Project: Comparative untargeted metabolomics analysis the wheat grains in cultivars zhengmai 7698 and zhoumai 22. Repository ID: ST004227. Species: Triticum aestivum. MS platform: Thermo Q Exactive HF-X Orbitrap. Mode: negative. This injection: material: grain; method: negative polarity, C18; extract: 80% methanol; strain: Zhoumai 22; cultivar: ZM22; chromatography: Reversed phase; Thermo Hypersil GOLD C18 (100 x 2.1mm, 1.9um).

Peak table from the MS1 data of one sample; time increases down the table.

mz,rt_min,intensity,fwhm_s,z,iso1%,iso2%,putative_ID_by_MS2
461.1095,5.47,4.2e7,4,1,23,4,
303.0909,5.47,1.6e7,5,1,15,-,
431.0986,5.47,1.2e7,4,1,24,-,
327.1087,5.47,1.2e7,4,1,16,-,
621.2195,5.48,1.1e7,4,1,37,-,
226.9945,5.48,1.1e7,19,-,-,-,C5H2F7O2-
351.1300,5.49,2.3e8,5,1,16,2,
371.0987,5.49,1.1e8,5,1,19,3,
397.1870,5.49,3.4e7,5,1,22,-,
121.0284,5.49,2.9e7,12,1,8,-,
497.2244,5.49,2.3e7,5,1,23,-,
337.1508,5.49,2.2e7,4,1,16,-,
419.1176,5.49,2.1e7,5,1,17,-,
439.0862,5.49,1.1e7,5,1,21,-,
385.1144,5.53,1.4e8,5,1,18,3,
445.1719,5.53,2.5e7,5,1,23,-,
129.0547,5.53,1.7e7,4,-,-,-,
453.1019,5.53,1.4e7,5,1,17,-,
593.1883,5.53,1.3e7,4,1,31,-,
401.1821,5.54,3.5e7,8,1,20,-,
172.0972,5.54,3.2e7,4,1,9,-,
151.0392,5.54,1.5e7,5,1,7,-,
469.1927,5.55,1.9e7,5,1,21,-,C19H33O13-
157.0498,5.55,1.2e7,4,-,-,-,
186.1130,5.55,1.1e7,5,-,-,-,C9H16NO3-
387.0946,5.57,1.5e7,5,1,19,-,
246.0983,5.57,1.3e7,5,1,12,-,C10H16NO6-
193.0501,5.58,2.9e7,5,1,10,-,
253.1082,5.59,1.6e8,4,1,14,1,
209.1180,5.59,3.3e7,5,1,13,-,
191.1073,5.59,2.5e7,4,1,13,-,
321.0959,5.59,1.1e7,5,1,16,-,
449.2032,5.60,3.1e7,4,1,21,-,
959.2837,5.60,2.1e7,6,1,47,18,
591.1726,5.60,1.3e7,5,1,33,-,
168.9887,5.61,1.4e8,4,1,3,-,
212.9789,5.61,4.0e7,4,1,5,-,C4HF7O2 [M-H]-
787.2831,5.61,1.6e7,5,1,49,13,
553.3240,5.61,1.2e7,7,1,28,25,
403.1401,5.62,1.1e7,5,1,20,-,
337.1507,5.64,1.5e7,5,1,16,-,
399.1663,5.65,7.2e7,5,1,21,-,
373.1295,5.65,3.3e7,4,1,22,-,
173.0812,5.66,1.2e7,4,-,-,-,C8H13O4-
131.0704,5.68,2.0e7,5,1,7,-,
307.1401,5.69,9.6e7,5,1,14,2,
405.1769,5.69,1.1e7,5,1,22,-,
535.3129,5.70,4.6e7,8,1,27,-,
183.0657,5.71,2.6e7,4,1,10,-,
365.1455,5.71,1.4e7,5,1,16,-,
261.1345,5.71,1.3e7,5,1,13,-,
259.0011,5.72,1.2e7,24,-,-,-,
195.1022,5.73,1.4e7,4,1,12,-,
287.1502,5.75,1.6e7,4,1,16,-,
180.9886,5.76,2.2e7,8,-,-,-,
149.0963,5.81,2.8e7,5,1,11,-,
237.1132,5.81,2.8e7,5,1,14,-,C13H17O4-
533.2972,5.81,1.3e7,21,-,-,-,
305.1007,5.81,1.0e7,5,1,13,-,C14H18NaO6-
239.1288,5.82,4.0e7,5,1,13,-,
192.9887,5.82,1.5e7,19,-,-,-,
291.0074,5.82,1.2e7,27,-,-,-,
187.0970,5.84,1.6e8,4,1,10,-,
209.0791,5.84,6.7e7,4,1,10,-,
861.2471,5.84,1.9e7,5,1,49,15,
343.2127,5.84,1.8e7,14,1,21,-,
125.0961,5.84,1.3e7,3,-,-,-,
243.1237,5.84,1.3e7,8,1,15,-,
277.0670,5.84,1.2e7,4,-,-,-,
171.1019,5.87,2.2e7,4,1,10,-,
204.9889,5.90,1.3e7,21,-,-,-,
389.2553,5.91,1.2e7,13,1,21,38,
247.0000,5.91,1.0e7,35,-,-,-,
563.3441,5.92,5.4e7,7,1,33,7,
607.3343,5.92,1.7e7,8,1,30,-,
218.9859,5.92,1.1e7,5,-,-,-,
298.9431,5.93,1.0e8,4,1,4,4,
421.2811,5.93,1.6e7,7,1,26,-,
323.0135,5.94,1.0e7,33,-,-,-,
521.3336,5.96,3.7e7,7,1,25,6,
561.3284,5.96,2.0e7,10,1,29,-,
137.0234,5.96,1.9e7,4,-,-,-,
751.3764,5.97,2.0e7,8,1,39,15,
707.3866,5.97,1.9e7,9,1,36,15,
567.3390,5.97,1.6e7,5,1,30,-,
519.3178,5.98,3.8e7,15,1,30,-,
749.3609,5.99,1.9e7,8,1,40,-,
705.3711,5.99,1.9e7,8,1,38,-,
665.3763,6.00,2.4e7,8,1,35,10,
517.3021,6.00,1.2e7,23,1,31,-,
145.0861,6.00,1.2e7,4,-,-,-,
308.9980,6.00,1.2e7,29,-,-,-,
341.0041,6.00,1.2e7,38,-,-,-,
663.3606,6.01,2.2e7,8,1,34,-,
201.1128,6.03,1.2e7,4,-,-,-,
345.2284,6.04,1.1e7,8,1,20,-,
547.3493,6.05,4.1e7,5,1,32,6,
591.3392,6.05,1.3e7,5,1,32,-,
545.3336,6.06,2.1e7,5,1,30,-,
307.1189,6.06,1.2e7,4,1,19,-,
487.3281,6.06,1.1e7,5,1,28,-,
264.9909,6.07,1.2e7,20,-,-,-,
505.3389,6.10,1.7e7,6,1,29,-,
551.3442,6.10,1.6e7,5,1,36,-,
228.1603,6.11,1.7e7,4,1,14,-,C12H22NO3-
325.2022,6.13,1.3e7,11,1,20,-,
223.0974,6.15,1.0e7,4,-,-,-,
268.9836,6.19,1.3e7,5,-,-,-,
327.2179,6.23,6.2e7,13,1,20,2,
395.2053,6.23,1.4e7,13,1,19,-,
179.0707,6.23,1.1e7,4,-,-,-,
345.2284,6.24,1.1e7,5,1,21,-,
215.1285,6.25,2.8e7,4,1,14,-,C11H19O4-
373.2600,6.25,2.5e7,5,1,22,-,
237.1107,6.25,1.6e7,4,1,14,-,
112.9845,6.27,3.3e7,40,-,-,-,
405.2861,6.27,2.0e7,6,1,23,-,
371.2441,6.27,1.2e7,8,1,25,17,
331.2492,6.29,4.6e7,5,1,20,-,
399.2367,6.30,1.0e7,4,1,22,-,
503.3232,6.31,2.0e7,21,1,30,-,
242.1761,6.32,3.1e7,4,1,14,-,
501.3074,6.33,2.0e7,9,1,29,-,
227.1287,6.34,1.3e7,5,1,13,-,C12H19O4-
289.1060,6.35,1.6e7,5,1,16,-,
397.2209,6.37,2.8e7,8,1,21,-,
329.2336,6.38,1.4e8,8,1,21,2,
357.2650,6.38,2.9e7,8,1,24,-,
359.2705,6.38,2.6e7,4,1,23,-,
374.2451,6.39,1.1e8,4,1,22,3,
307.1917,6.39,4.3e7,5,1,21,-,
112.9845,6.39,3.4e7,8,-,-,-,
305.1760,6.39,2.7e7,5,1,19,-,
420.2508,6.39,1.7e7,4,1,25,-,
375.1790,6.39,1.2e7,4,1,25,-,
431.1712,6.41,1.7e7,4,1,25,-,
193.0865,6.42,3.5e7,4,1,12,-,
207.1022,6.42,3.0e7,4,1,13,-,
355.2492,6.42,1.8e7,11,1,23,-,
313.0719,6.42,1.1e7,4,1,20,-,
287.2230,6.44,1.9e7,5,1,19,-,
318.9802,6.45,2.5e7,4,1,6,-,
545.3336,6.46,1.5e7,6,1,28,-,
239.1288,6.47,1.0e7,4,1,15,-,
507.2615,6.50,1.2e7,5,1,36,-,
290.1434,6.51,1.4e7,5,1,14,-,
280.0617,6.52,1.5e7,4,1,16,-,
276.1276,6.53,2.1e7,4,1,11,-,
112.9845,6.54,3.6e7,4,-,-,-,
311.1867,6.55,1.9e7,4,1,18,-,
359.2705,6.56,2.4e7,4,1,26,-,
503.3230,6.56,1.1e7,5,1,27,-,
112.9845,6.62,3.7e7,4,-,-,-,
309.1712,6.62,1.6e7,4,1,18,-,
313.2386,6.63,2.1e7,5,1,19,-,
309.2074,6.64,8.1e7,5,1,19,2,
377.1947,6.64,2.1e7,5,1,23,-,
253.0507,6.64,1.4e7,4,1,14,-,
325.2022,6.65,1.6e7,5,1,23,-,
293.1761,6.66,1.2e7,5,1,16,-,
311.2230,6.68,4.9e7,5,1,20,-,
379.2106,6.68,1.3e7,5,1,20,-,
307.1918,6.69,5.5e7,4,1,20,2,
375.1791,6.69,1.2e7,5,1,20,-,
112.9845,6.71,4.0e7,17,-,-,-,
368.9769,6.74,2.0e7,4,1,8,-,
263.1654,6.77,1.5e7,4,1,18,-,
285.1263,6.86,1.3e7,5,1,15,-,
433.2809,6.90,1.9e7,4,1,24,4,
313.2387,6.91,2.0e8,4,1,19,2,
381.2262,6.91,5.0e7,4,1,21,3,
449.2137,6.91,1.1e7,4,1,24,-,
194.0818,6.93,3.1e7,4,1,10,-,C10H12NO3-
112.9845,6.95,3.7e7,2,-,-,-,
311.2231,7.04,5.9e7,8,1,19,-,
112.9845,7.07,4.0e7,4,-,-,-,
418.9739,7.08,1.7e7,4,1,8,-,
491.2670,7.11,4.1e7,5,1,33,6,
112.9845,7.13,4.1e7,3,-,-,-,
379.2105,7.17,1.6e7,5,1,21,-,
266.1035,7.19,1.3e7,4,1,14,-,
313.2386,7.20,1.7e8,4,1,20,2,
381.2261,7.20,3.6e7,4,1,21,3,
449.2138,7.21,1.0e7,4,1,22,-,
233.1545,7.26,1.6e7,4,1,17,-,
112.9845,7.44,4.2e7,6,-,-,-,
417.2285,7.48,1.7e8,5,1,27,4,
485.2160,7.48,2.9e7,4,1,30,5,
507.1976,7.48,2.3e7,6,1,27,5,
575.1854,7.48,1.1e7,5,1,31,7,
291.1967,7.50,1.0e7,6,1,19,-,
293.2124,7.54,7.1e7,5,1,19,2,
361.1999,7.54,2.5e7,5,1,20,3,
439.2104,7.54,1.4e7,5,1,26,4,
295.2279,7.58,1.2e7,5,1,21,-,
221.1544,7.59,1.1e7,4,1,17,-,
112.9845,7.60,4.2e7,8,-,-,-,
269.2124,7.62,1.2e7,8,1,18,-,
174.9554,7.65,4.6e7,180,-,-,-,
315.2542,7.65,1.7e7,4,1,20,2,
110.9746,7.65,1.1e7,110,-,-,-,
242.9434,7.72,1.1e7,159,-,-,-,
361.1999,7.79,1.0e7,6,1,21,-,
269.0457,7.82,6.2e7,5,1,17,2,
250.1448,7.85,1.3e7,4,1,17,-,
379.2102,7.85,1.0e7,5,1,20,-,
295.2278,7.87,3.2e8,5,1,19,2,
363.2154,7.87,9.3e7,5,1,22,3,
293.2124,7.87,7.8e7,11,1,21,4,
499.1905,7.87,1.2e7,5,1,26,-,
431.2028,7.88,2.0e7,5,1,23,4,
277.2172,7.88,1.7e7,5,1,22,-,
112.9846,7.89,3.5e7,2,-,-,-,
271.2278,7.92,3.1e7,5,-,-,-,
265.1479,7.94,1.8e9,5,1,13,4,
333.1353,7.94,1.5e8,5,1,14,4,
553.2852,7.94,3.2e7,4,1,26,9,
401.1226,7.94,2.7e7,5,1,15,4,
469.1100,7.94,2.3e7,5,1,18,6,
395.1056,7.94,1.2e7,5,1,17,6,
537.0977,7.94,1.9e7,5,1,19,5,
269.2121,7.99,1.0e7,5,1,18,-,
112.9845,8.02,4.4e7,6,-,-,-,
311.2230,8.09,1.8e7,4,1,20,2,
378.9186,8.12,1.0e7,147,1,9,-,
271.2280,8.15,5.4e7,4,1,17,1,
339.2152,8.15,1.6e7,4,1,18,-,
311.2017,8.19,1.3e7,5,1,23,3,
295.2279,8.20,4.8e7,6,1,19,-,
721.3660,8.20,2.0e7,5,1,37,9,
675.3602,8.20,1.6e7,5,1,38,9,
112.9844,8.21,4.5e7,10,-,-,-,
243.1965,8.22,1.2e7,4,1,16,-,
112.9845,8.25,4.6e7,2,-,-,-,
297.2435,8.32,3.5e8,5,1,20,2,
365.2309,8.32,9.7e7,5,1,21,3,
433.2184,8.32,2.1e7,5,1,22,3,
501.2062,8.32,1.5e7,5,1,20,5,
736.4932,8.33,2.8e7,31,1,47,14,
569.1936,8.33,1.0e7,5,1,24,5,
112.9844,8.34,4.6e7,8,-,-,-,
375.3269,8.34,1.9e7,16,1,27,-,
559.3125,8.34,1.1e7,4,1,28,6,
309.1743,8.37,3.4e7,5,1,15,2,
110.9746,8.40,1.2e7,35,-,-,-,
562.3154,8.43,1.5e7,5,1,31,7,
474.2628,8.45,4.9e7,7,1,25,4,
311.1688,8.45,1.9e7,9,1,20,5,
542.2504,8.46,1.1e7,6,1,27,6,
441.3012,8.49,4.0e7,5,1,31,4,
463.2833,8.49,1.1e7,5,1,27,5,
723.3819,8.50,8.2e7,4,1,39,11,
677.3760,8.50,6.3e7,4,1,35,9,
791.3693,8.50,1.9e7,4,1,38,10,
559.3127,8.51,3.7e7,5,1,31,7,
277.2173,8.51,1.7e7,6,1,22,3,
353.2004,8.60,2.0e7,5,1,17,4,
512.2993,8.64,1.3e7,5,-,-,-,
562.3152,8.66,1.1e8,5,1,31,6,
666.0605,8.67,2.0e8,9,1,51,15,
502.2941,8.67,5.5e7,5,1,27,5,
505.2574,8.67,3.8e7,5,1,26,5,
745.5034,8.67,2.3e7,87,1,41,-,
630.3029,8.67,1.5e7,6,1,31,6,
723.3816,8.68,3.1e8,5,1,39,10,
677.3758,8.68,2.5e8,5,1,38,9,
791.3689,8.68,6.8e7,5,1,39,11,
397.1350,8.68,3.7e7,5,1,21,4,
859.3561,8.68,2.1e7,5,1,41,12,
415.1457,8.68,1.5e7,4,1,19,5,
745.3635,8.68,1.5e7,5,1,39,11,
713.3528,8.68,1.2e7,5,1,36,35,
393.2760,8.71,2.6e7,4,1,23,4,
269.2122,8.72,1.3e7,5,1,17,-,
112.9846,8.74,4.2e7,4,-,-,-,
431.2204,8.76,1.5e7,5,1,23,-,C21H36O7P-
520.2682,8.76,1.0e7,5,1,32,5,C24H43NO9P-
476.2784,8.77,1.0e8,5,1,26,5,
544.2660,8.77,2.8e7,5,1,27,5,
603.3392,8.78,1.0e7,6,1,35,8,
297.2435,8.81,1.3e7,5,1,18,-,
561.3284,8.83,9.8e7,4,1,30,7,
279.2330,8.83,4.4e7,7,1,21,-,
515.3227,8.83,1.5e7,4,1,26,5,
656.8857,8.85,1.0e7,72,-,-,-,
316.9479,8.87,5.0e7,147,1,6,3,
112.9845,8.87,4.9e7,5,-,-,-,
384.9355,8.87,3.1e7,134,-,-,-,
452.9230,8.88,2.5e7,61,1,9,-,
520.9103,8.88,2.1e7,74,1,10,4,
180.9724,8.88,1.9e7,169,1,4,-,
588.8981,8.88,1.8e7,60,-,-,-,
529.3022,8.89,2.1e7,5,1,33,7,
112.9845,8.90,4.8e7,4,-,-,-,
538.3152,8.94,1.3e7,9,1,28,6,
476.2783,8.96,7.0e8,9,1,25,-,
564.3308,8.96,3.0e8,5,1,29,6,
544.2659,8.96,1.3e8,9,1,27,5,
504.3098,8.96,1.1e8,6,1,26,4,
595.2891,8.96,5.6e7,5,1,28,-,LPI 18:2; C27H49O12P [M-H]-
632.3184,8.96,3.6e7,6,1,28,6,
995.6112,8.96,2.3e7,4,1,57,20,
700.3061,8.96,1.5e7,6,1,33,8,
975.5461,8.96,1.1e7,4,1,53,17,
612.2534,8.97,3.4e7,9,1,31,6,
680.2408,8.97,2.2e7,9,1,29,7,
748.2284,8.97,1.3e7,10,1,32,8,
651.4118,8.97,1.0e7,6,1,41,11,
433.2360,8.99,1.2e7,5,1,23,-,C21H39O7P [M-H]-
279.2328,9.00,2.5e8,5,1,19,2,
520.2679,9.00,6.5e7,5,1,29,6,
542.2502,9.00,1.4e7,5,1,30,-,
561.3282,9.01,4.9e8,5,1,31,7,
515.3224,9.01,8.4e7,5,1,33,6,
699.3812,9.01,4.2e7,5,1,35,9,
653.3757,9.01,3.5e7,5,1,36,9,
325.1842,9.01,2.8e7,8,1,20,4,
490.2938,9.01,2.4e7,5,1,25,5,
629.3158,9.01,1.9e7,5,1,33,7,
253.0927,9.01,1.5e7,5,1,10,-,
551.2995,9.01,1.5e7,5,1,27,27,
478.2834,9.03,3.0e7,9,1,12,-,
293.1793,9.06,4.4e8,6,1,15,4,
112.9846,9.06,4.1e7,3,-,-,-,
507.2728,9.07,1.3e8,6,1,27,5,
361.1667,9.07,4.0e7,6,1,18,4,
575.2604,9.07,1.9e7,5,1,26,5,
452.2785,9.10,2.6e7,5,1,22,4,
112.9844,9.11,4.6e7,5,-,-,-,
295.2277,9.12,1.2e7,5,1,19,-,
271.2280,9.13,2.1e7,5,1,19,-,
526.3151,9.13,1.9e7,5,1,27,4,
466.2938,9.13,1.1e7,6,1,22,4,
368.2805,9.17,4.2e7,5,1,23,3,
433.2360,9.17,1.9e7,5,1,28,4,C21H39O7P [M-H]-
564.3309,9.20,1.3e9,6,1,31,6,
504.3098,9.20,6.7e8,6,1,28,5,
632.3184,9.20,1.1e8,8,1,29,7,C28H52NNaO11P-
1083.6631,9.20,9.3e7,5,1,60,21,
700.3060,9.20,3.5e7,9,1,33,9,C38H41F3N7OS-
1151.6505,9.20,2.8e7,5,1,63,24,
1219.6373,9.20,1.8e7,6,1,59,22,
554.3021,9.20,1.1e7,7,1,28,31,
223.0280,9.21,1.3e7,6,-,-,-,
725.3971,9.24,1.3e7,5,1,35,10,
679.3914,9.24,1.0e7,5,1,40,10,
595.2892,9.25,1.3e8,5,1,31,7,
768.2935,9.25,1.7e7,10,-,-,-,
836.2809,9.26,1.3e7,10,1,31,9,
110.9747,9.27,3.0e7,5,-,-,-,
112.9844,9.28,4.4e7,11,-,-,-,
452.2785,9.31,1.9e8,5,1,24,4,
399.2752,9.31,3.5e7,5,1,26,4,
520.2658,9.31,3.4e7,5,1,25,5,
255.2329,9.34,3.1e7,6,1,18,-,
507.2730,9.35,5.0e8,6,1,27,5,
540.3310,9.35,1.1e8,6,1,28,5,
575.2606,9.35,5.7e7,6,1,26,6,
480.3097,9.35,4.8e7,6,1,23,4,
110.9746,9.35,4.1e7,9,1,1,5,
537.3283,9.35,2.7e7,5,1,29,8,
643.2482,9.35,1.7e7,6,1,28,8,
608.3186,9.35,1.5e7,6,1,28,6,
711.2358,9.36,1.3e7,6,1,28,7,
297.2435,9.37,1.1e7,5,1,20,-,
115.9195,9.38,1.3e7,16,-,-,-,
433.2362,9.39,9.0e7,6,1,24,4,
112.9844,9.39,4.8e7,6,-,-,-,
501.2241,9.39,1.6e7,6,1,25,5,C22H39NaO9P-
301.2173,9.39,1.1e7,6,1,22,-,
112.9844,9.45,5.5e7,3,-,-,-,
271.2280,9.46,1.7e8,4,1,17,2,
399.2753,9.46,3.3e7,5,1,26,4,
339.2153,9.46,3.2e7,5,1,20,2,
277.2173,9.47,2.8e8,4,1,20,2,
345.2047,9.47,8.3e7,5,1,20,3,
227.2014,9.47,1.9e7,4,1,14,-,
445.3689,9.47,1.2e7,8,1,33,7,
112.9844,9.48,5.1e7,5,-,-,-,
413.1923,9.48,2.2e7,5,1,23,3,
481.1797,9.48,1.7e7,5,1,23,5,
549.1674,9.48,1.5e7,5,1,24,6,
381.3375,9.50,2.0e7,11,-,-,-,
478.2941,9.53,3.4e7,5,1,25,-,
826.5613,9.55,2.7e7,28,1,49,28,
452.2784,9.55,1.1e7,6,1,24,-,
483.2729,9.56,6.6e7,5,1,23,4,
566.3466,9.56,3.3e7,5,1,29,6,
506.3254,9.56,1.4e7,5,1,27,4,
281.2486,9.57,1.3e7,7,1,21,-,
563.3438,9.58,1.8e7,5,1,23,-,
540.3311,9.59,8.7e8,6,1,28,6,
255.2328,9.59,4.1e7,6,1,17,2,
985.6111,9.59,2.7e7,13,1,58,20,
555.2844,9.59,2.3e7,5,1,27,6,
714.5087,9.59,1.6e7,28,1,38,11,
480.3097,9.60,4.6e8,6,1,26,4,
608.3187,9.60,8.5e7,8,1,29,7,
1035.6637,9.60,4.1e7,4,1,58,17,
676.3061,9.60,3.3e7,8,1,28,7,
